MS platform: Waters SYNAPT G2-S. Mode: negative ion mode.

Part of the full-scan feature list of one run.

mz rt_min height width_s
387.165 3.51 3.2e2 10
240.124 3.53 1.9e3 6
377.197 3.53 1.7e3 17
491.119 3.53 1.1e3 5
467.061 3.53 1.0e3 3
508.223 3.53 7.8e2 8
431.154 3.53 6.2e2 6
139.040 3.53 4.7e2 9
339.055 3.53 3.1e2 5
429.211 3.53 3.0e2 16
375.163 3.53 2.9e2 16
265.111 3.53 2.8e2 6
261.135 3.53 2.5e2 8
469.076 3.55 3.5e3 5
371.081 3.55 3.2e3 4
269.045 3.55 2.1e3 6
380.175 3.55 1.9e3 5
258.135 3.55 8.0e2 7
417.212 3.55 7.3e2 4
651.157 3.55 7.3e2 4
389.144 3.55 6.5e2 10
407.208 3.55 6.0e2 7
895.193 3.55 5.2e2 4
485.051 3.55 4.3e2 3
171.102 3.55 3.3e2 5
531.046 3.55 2.7e2 4
214.108 3.55 2.7e2 6
220.001 3.55 2.7e2 17
688.133 3.55 2.3e2 4
315.180 3.55 2.3e2 12
321.155 3.56 2.7e3 7
309.146 3.56 1.5e3 4
231.123 3.56 8.3e2 6
392.183 3.56 7.4e2 7
259.120 3.56 5.2e2 7
248.095 3.56 5.1e2 22
337.142 3.56 3.9e2 4
417.178 3.56 3.8e2 3
269.176 3.56 3.5e2 6
403.162 3.56 3.3e2 9
